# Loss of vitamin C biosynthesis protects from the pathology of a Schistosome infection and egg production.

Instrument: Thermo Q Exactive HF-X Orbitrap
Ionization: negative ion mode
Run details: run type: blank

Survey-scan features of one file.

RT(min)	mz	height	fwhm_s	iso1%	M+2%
3.21	375.031	3.2e6	23	22	-
3.21	124.991	1.8e6	17	-	-
3.23	94.981	3.0e7	6	-	-
3.27	121.030	2.0e7	38	7	-
3.27	99.009	7.0e6	25	4	-
3.27	172.958	6.1e6	42	-	-
3.27	127.040	2.5e6	15	5	-
3.27	355.045	2.2e6	19	20	-
3.27	115.040	2.0e6	125	-	-
3.29	87.045	1.0e7	7	-	-
3.31	115.921	1.8e6	16	-	-
3.33	94.981	3.6e7	10	-	-
3.33	116.928	2.1e6	18	-	-
3.35	87.045	1.0e7	6	-	-
3.38	121.030	1.8e7	3	-	-
3.38	85.030	3.5e6	24	-	-
3.38	114.936	2.3e6	9	-	-
3.40	87.045	1.0e7	3	-	-
3.44	121.030	1.4e7	5	-	-
3.44	87.045	9.7e6	3	-	-
3.46	87.045	9.8e6	6	-	-
3.50	87.045	9.2e6	9	-	-
3.50	101.061	3.3e6	9	-	-
3.52	121.030	1.3e7	9	-	-
3.58	85.030	5.4e6	16	-	-
3.60	129.056	5.1e6	6	-	-
3.63	94.981	4.5e6	10	-	-
3.65	156.991	2.3e6	12	-	-
3.71	87.045	8.7e6	5	-	-
3.71	119.035	6.6e6	21	-	-
3.71	168.989	2.5e6	6	-	-
3.73	121.030	9.7e6	10	-	-
3.73	101.061	3.3e6	10	-	-
3.75	87.045	8.5e6	13	-	-
3.75	85.030	5.6e6	5	-	-
3.77	94.981	3.4e6	5	-	-
3.77	156.991	2.3e6	8	-	-
3.79	119.035	6.9e6	6	-	-
3.81	168.989	2.4e6	8	-	-
3.83	119.035	7.1e6	5	-	-
3.86	85.030	6.5e6	5	3	1
3.86	156.991	2.8e6	7	-	-
3.94	119.035	7.4e6	5	-	-
3.94	85.030	6.0e6	8	-	-
3.94	87.045	2.7e6	5	-	-
3.96	128.942	4.7e6	7	-	-
4.00	131.035	3.4e6	8	-	-
4.00	87.045	1.8e6	10	-	-
4.02	119.035	7.9e6	8	-	-
4.02	85.030	5.0e6	5	-	-
4.04	128.942	6.0e6	8	-	-
4.11	384.972	3.4e6	123	-	-
4.11	101.061	3.3e6	36	-	-
4.11	168.989	2.9e6	19	-	-
4.15	119.035	8.2e6	8	-	-
4.17	73.030	2.3e6	8	-	-
4.19	85.030	4.0e6	9	-	-
4.23	119.035	8.9e6	7	-	-
4.27	73.029	2.1e6	5	-	-
4.29	73.030	2.4e6	19	-	-
4.33	168.989	2.4e6	15	-	-
4.35	119.035	9.1e6	12	-	-
4.37	155.002	2.6e6	23	-	-
4.37	87.009	2.0e6	7	-	-
4.44	256.236	2.4e6	17	-	-
4.46	87.009	5.7e6	3	-	-
4.50	119.035	9.9e6	13	-	-
4.50	87.009	7.3e6	5	-	-
4.52	87.009	7.5e6	9	-	-
4.52	73.029	2.4e6	20	-	-
4.54	256.236	2.4e6	5	-	-
4.56	141.017	1.2e7	5	-	-
4.58	87.009	1.3e7	3	2	-
4.60	87.009	1.3e7	3	2	1
4.60	115.040	1.8e6	6	4	-
4.62	168.989	1.8e6	7	-	-
4.64	87.009	1.3e7	7	3	1
4.66	141.017	1.4e7	8	-	-
4.66	87.009	1.3e7	3	-	-
4.66	119.035	1.1e7	10	-	-
4.72	87.009	8.5e6	7	-	-
4.74	141.017	1.6e7	13	-	-
4.79	256.236	2.4e6	17	-	-
4.83	146.966	5.0e6	5	-	-
4.83	130.087	3.8e6	7	-	-
4.87	130.087	5.3e6	7	-	-
4.93	256.236	2.7e6	8	-	-
4.97	146.966	1.5e7	8	0	-
4.97	164.072	1.2e7	9	9	-
4.97	130.087	8.3e6	5	-	-
4.99	209.949	2.7e6	3	-	-
5.01	119.035	1.1e7	5	-	-
5.01	164.072	1.0e7	9	10	-
5.06	146.966	1.5e7	10	-	-
5.06	209.949	7.8e6	7	12	14
5.08	130.087	1.4e7	8	-	-
5.12	119.035	1.3e7	9	-	-
5.12	237.092	2.6e6	18	-	-
5.14	217.003	1.9e6	24	-	-
5.18	141.017	1.8e7	7	3	-
5.18	119.035	1.2e7	3	-	-
5.20	89.024	3.7e6	5	-	-
5.20	201.026	2.8e6	50	-	-
5.22	89.024	5.4e6	8	-	-
5.26	130.087	3.1e7	9	5	-
5.26	141.017	1.8e7	35	-	-
5.26	237.092	5.1e6	8	-	-
5.27	89.024	2.1e7	3	-	-
5.27	119.035	1.2e7	5	4	-
5.27	156.991	4.8e6	79	-	-
5.27	217.003	2.7e6	30	-	-
5.29	130.087	2.6e7	6	0	-
5.29	101.061	2.1e6	9	-	-
5.33	170.833	3.1e6	5	-	-
5.33	168.836	1.8e6	5	-	-
5.37	89.024	6.2e7	7	-	-
5.37	156.991	3.0e6	6	-	-
5.39	94.981	2.1e8	5	-	-
5.41	94.981	2.1e8	7	-	-
5.41	96.977	1.2e7	6	-	-
5.45	89.024	9.4e7	10	0	1
5.45	187.042	1.6e7	9	7	1
5.45	186.046	3.7e6	9	5	28
5.46	94.981	3.8e8	3	0	5
5.46	95.984	3.1e6	10	-	-
5.46	90.028	2.5e6	13	-	-
5.46	148.044	2.5e6	25	-	-
5.48	79.957	2.8e7	9	-	-
5.48	255.233	1.9e7	108	-	-
5.48	95.980	2.6e6	13	-	-
5.48	111.947	1.8e6	14	-	-
5.50	94.981	4.0e8	7	0	4
5.50	79.957	3.0e7	11	-	-
5.50	212.951	8.8e6	13	3	8
5.50	228.925	2.5e6	14	-	-
5.52	190.969	9.3e6	11	3	10
5.54	136.040	3.6e7	12	6	1
5.54	130.088	1.5e7	5	-	-
5.54	119.035	1.3e7	34	-	-
5.56	237.091	5.0e7	3	-	-
5.58	94.981	2.4e8	6	1	-
5.58	141.017	1.5e7	10	-	-
5.58	79.957	1.3e7	5	-	-
5.58	355.062	4.1e6	8	10	9
5.60	128.035	3.1e7	7	-	-
5.60	333.080	3.4e6	6	13	12
5.62	89.025	2.3e7	5	-	-
5.65	89.024	2.5e7	10	-	-
5.65	116.072	5.8e6	7	-	-
5.65	170.833	4.6e6	7	-	-
5.65	256.236	3.2e6	180	-	-
5.65	168.836	3.1e6	8	-	-
5.65	172.830	2.4e6	8	-	-
5.67	130.087	9.7e6	8	-	-
5.69	128.035	4.4e7	9	0	1
5.69	513.146	2.0e6	11	18	19
5.71	237.091	2.8e8	12	9	4
5.71	497.172	6.5e6	11	16	9
5.73	128.035	4.5e7	6	0	1
5.73	475.190	7.8e6	8	15	9
5.73	116.072	6.9e6	7	-	-
5.73	215.067	3.0e6	5	18	-
5.73	129.039	2.0e6	12	17	-
5.75	137.987	5.2e6	6	-	-
5.75	150.889	2.6e6	6	-	-
5.77	170.997	2.3e6	6	-	-
5.77	135.030	1.9e6	5	-	-
5.79	171.066	6.8e6	8	7	-
5.79	233.017	1.8e6	17	-	-
5.81	96.970	5.1e6	7	-	-
5.81	150.890	3.7e6	8	-	-
5.81	92.928	2.8e6	3	-	-
5.82	295.050	5.8e6	9	8	37
5.86	89.025	9.2e6	3	-	-
5.86	119.035	7.9e6	7	-	-
5.90	92.928	8.5e6	9	-	-
5.90	96.970	6.9e6	13	-	-
5.90	94.925	5.8e6	9	-	-
5.90	208.935	2.2e6	11	-	-
5.92	89.024	1.2e7	15	-	-
5.92	155.002	2.7e6	9	-	-
5.92	101.061	2.6e6	10	-	-
5.92	114.056	2.4e6	7	-	-
5.92	98.967	2.1e6	19	-	-
5.92	246.057	2.0e6	13	8	31
5.94	168.989	2.3e6	22	-	-
5.98	94.981	1.7e7	7	-	-
5.98	116.072	5.9e6	15	-	-
6.05	119.035	9.5e6	13	-	-
6.07	180.067	2.1e6	11	9	-
6.13	116.072	8.2e6	3	-	-
6.13	89.024	3.9e6	5	-	-
6.21	116.072	1.0e7	13	5	-
6.21	101.061	2.7e6	7	-	-
6.23	94.981	1.4e7	6	-	-
6.26	114.056	1.4e7	16	5	-
6.26	237.092	1.4e7	8	-	-
6.26	135.971	2.8e6	31	-	-
6.30	156.991	2.2e6	7	-	-
6.32	89.024	3.5e6	11	-	-
6.34	119.035	9.7e6	5	-	-
6.36	237.092	2.5e7	6	-	-
6.38	119.035	1.2e7	5	-	-
6.38	295.050	1.8e6	19	9	37
6.42	119.035	1.1e7	3	-	-
6.42	128.035	8.0e6	10	-	-
6.44	237.092	3.0e7	8	9	4
6.44	141.017	1.2e7	16	-	-
6.47	119.035	1.3e7	10	-	-
6.49	215.033	7.7e6	9	-	-
6.49	217.003	2.0e6	7	-	-
6.53	170.833	1.5e7	20	4	62
6.53	168.836	9.8e6	20	-	-
6.53	217.030	2.7e6	21	-	-
6.55	174.829	2.7e6	18	-	-
6.55	135.971	2.3e6	5	-	-
6.59	89.024	3.6e6	10	-	-
6.61	201.026	4.3e6	18	5	13
6.63	119.035	1.2e7	6	-	-
6.63	156.991	5.2e6	33	3	-
6.63	217.003	4.3e6	16	6	2
6.65	141.017	2.0e7	13	-	-
6.67	119.035	1.2e7	9	-	-
6.70	180.067	6.3e6	10	6	-
6.70	135.971	2.7e6	23	-	-
6.76	89.024	4.1e6	9	-	-
6.82	119.035	1.2e7	10	-	-
6.88	255.233	1.5e7	30	-	-
6.88	121.030	2.1e6	5	-	-
6.90	141.017	1.4e7	9	-	-
6.92	172.958	2.5e6	33	-	-
6.94	208.935	2.4e6	22	-	-
6.94	94.981	2.3e6	7	-	-
6.97	155.002	1.1e7	52	-	-
6.99	135.971	2.2e6	8	3	-
7.03	119.035	1.4e7	12	-	-
7.03	89.024	3.5e6	22	-	-
7.07	179.056	3.1e6	8	-	-
7.07	101.061	2.2e6	10	7	-
7.11	215.033	4.9e7	12	6	33
7.11	171.066	3.0e6	5	8	-
7.11	113.025	2.0e6	8	-	-
7.13	179.056	3.5e6	15	-	-
7.13	94.981	2.8e6	12	-	-
7.17	119.035	1.2e7	5	-	-
7.17	135.971	2.7e6	14	-	-
7.18	94.981	6.7e6	3	-	-
7.22	141.017	2.7e7	26	4	1
7.22	156.991	4.0e6	16	-	-
7.22	237.092	2.0e6	5	-	-
7.22	144.992	1.9e6	3	-	-
7.24	128.036	2.3e6	6	-	-
7.28	121.030	1.6e7	16	-	-
7.30	156.991	4.5e6	7	-	-
7.34	255.233	1.4e7	26	-	-
7.34	118.051	3.3e6	6	-	-
7.36	166.023	5.8e6	11	-	-
7.38	88.040	4.7e6	10	-	-
7.38	179.056	4.6e6	9	6	1
7.39	118.051	4.4e6	8	4	-
7.39	113.024	2.6e6	16	6	-
7.39	367.106	2.3e6	10	14	4
7.39	239.077	2.2e6	28	9	-
7.41	121.030	2.3e7	11	-	-
7.43	156.991	4.5e6	14	-	-
7.45	88.040	5.1e6	6	3	-
7.51	170.833	2.2e6	9	-	-
7.55	119.035	1.2e7	3	-	-
7.55	88.040	2.7e6	16	-	-
7.59	119.035	1.1e7	15	-	-
7.59	237.092	3.3e6	5	-	-
7.59	92.928	2.2e6	15	-	-
7.59	144.992	2.2e6	5	-	-
7.59	234.976	2.0e6	6	-	-
7.59	161.842	1.8e6	6	-	-
7.62	165.019	2.2e8	11	9	1
7.62	121.030	5.3e7	9	0	-
7.62	155.002	1.4e7	17	2	3
7.62	96.970	4.3e6	8	-	-
7.62	122.033	3.6e6	11	5	-
7.62	160.842	1.9e6	6	-	-
7.62	162.839	1.9e6	6	-	-
7.66	145.062	3.7e7	9	0	1
7.66	128.035	3.8e6	22	6	-
7.66	94.981	3.2e6	7	-	-
7.66	146.065	1.8e6	9	13	-
7.70	208.935	4.4e6	13	-	-
7.74	119.035	1.2e7	5	-	-
7.74	94.981	3.9e6	5	-	-
7.76	170.833	2.6e6	7	-	-
7.76	101.061	2.5e6	6	-	-
7.78	119.035	1.1e7	7	-	-
7.80	208.935	7.2e6	8	-	-
7.80	210.932	2.8e6	25	-	-
7.81	146.046	8.0e6	8	-	-
7.81	94.981	4.7e6	15	-	-
7.81	101.061	2.2e6	3	-	-
7.83	131.046	2.3e6	8	4	-
7.87	119.035	1.1e7	8	-	-
7.87	155.002	8.4e6	34	-	-
7.87	101.061	2.5e6	13	-	-
7.87	89.024	2.1e6	14	-	-
7.87	74.025	2.0e6	8	-	-
7.89	146.046	1.2e7	8	5	1
7.91	208.935	5.6e6	12	-	-
7.93	104.035	3.6e6	6	3	-
7.97	119.035	1.1e7	14	-	-
7.99	104.035	4.5e6	7	2	-
8.01	255.233	1.4e7	42	-	-
8.05	172.958	4.3e6	65	-	-
8.06	94.981	3.5e6	13	-	-
8.08	89.024	1.9e6	6	-	-
8.10	146.046	1.9e6	9	-	-
8.14	377.086	2.6e6	10	12	31
8.14	89.024	2.2e6	17	-	-
8.16	401.130	3.8e6	12	14	3
8.16	101.061	2.4e6	22	-	-
8.18	341.109	3.3e6	12	12	2
8.18	208.935	3.3e6	12	-	-
8.24	146.046	1.7e7	8	5	1
8.28	128.035	3.3e6	29	-	-
8.30	94.981	3.0e6	13	-	-
8.37	132.030	8.6e6	10	3	-
8.37	208.935	3.0e6	12	-	-
8.39	155.002	6.3e6	5	-	-
8.39	89.024	2.1e6	7	-	-
8.49	121.030	5.2e6	5	-	-
8.53	89.024	2.1e6	15	-	-
8.57	119.035	1.2e7	23	-	-
8.59	179.056	1.8e6	7	7	-
8.61	119.035	9.7e6	5	-	-
8.61	141.017	5.1e6	10	-	-
8.61	101.061	2.5e6	12	-	-
8.68	121.030	2.2e7	12	8	-
8.68	255.233	1.2e7	6	-	-
8.72	165.019	1.0e8	32	9	-
8.74	117.019	2.4e6	14	4	-
8.78	101.061	2.3e6	10	-	-
8.78	96.970	2.0e6	7	-	-
8.80	89.024	2.0e6	8	-	-
8.92	94.981	2.6e6	16	-	-
8.95	94.981	2.7e6	7	-	-
8.99	121.030	1.4e7	19	-	-
9.03	119.035	1.2e7	20	-	-
9.05	89.024	1.8e6	6	-	-
9.07	96.970	2.4e6	6	-	-
9.09	94.981	2.0e6	5	-	-
9.11	256.236	2.4e6	66	-	-
9.13	119.035	1.2e7	14	-	-
9.13	117.019	3.4e6	7	3	1
9.13	101.061	2.5e6	10	-	-
9.19	96.970	3.6e6	24	-	-
9.21	133.014	3.4e6	12	4	1
9.21	89.024	2.4e6	28	-	-
9.21	94.981	2.1e6	7	-	-
9.22	255.233	1.4e7	36	-	-
9.26	121.030	8.6e6	5	-	-
9.30	121.030	9.7e6	7	-	-
9.30	256.236	2.2e6	6	-	-
9.38	121.030	7.0e6	5	-	-
9.42	119.035	1.1e7	6	-	-
9.42	256.236	2.4e6	8	-	-
9.42	94.981	1.9e6	9	-	-
9.50	255.233	1.4e7	58	18	-
9.52	133.014	4.6e6	9	3	1
9.52	94.981	2.0e6	12	-	-
9.54	121.030	7.3e6	32	-	-
9.55	119.035	8.6e6	6	-	-
9.55	89.024	1.8e6	5	-	-
9.61	101.061	1.8e6	8	-	-
9.63	119.035	9.3e6	14	-	-
9.63	166.023	2.5e6	34	-	-
10.02	119.035	6.6e6	5	-	-
10.04	121.030	6.6e6	6	-	-
10.04	155.002	4.2e6	5	-	-
10.04	89.024	1.8e6	8	-	-
10.06	101.061	2.0e6	16	-	-
10.12	121.030	4.3e6	8	-	-
10.14	96.960	2.5e6	5	-	-
10.18	119.035	5.4e6	5	-	-
10.22	96.960	1.1e7	5	-	-
10.22	121.030	8.9e6	5	-	-
10.22	166.023	3.0e6	14	-	-
10.24	96.960	1.4e7	8	-	-
10.24	128.035	2.0e6	16	-	-
10.26	119.035	1.1e7	10	-	-
10.28	96.960	1.7e7	12	-	-
10.28	121.030	7.8e6	7	-	-
10.28	94.981	2.6e6	6	-	-
10.33	94.981	2.5e6	14	-	-
10.33	101.061	2.3e6	8	-	-
10.33	89.024	1.8e6	20	-	-
10.41	121.030	8.4e6	13	-	-
10.45	255.233	1.2e7	19	-	-
10.47	119.035	1.3e7	12	-	-
10.49	96.960	7.4e7	7	0	4
10.49	194.928	2.2e7	6	0	9
10.49	174.937	2.8e6	6	-	-
10.49	216.909	2.2e6	7	-	-
10.51	96.960	7.0e7	7	0	4
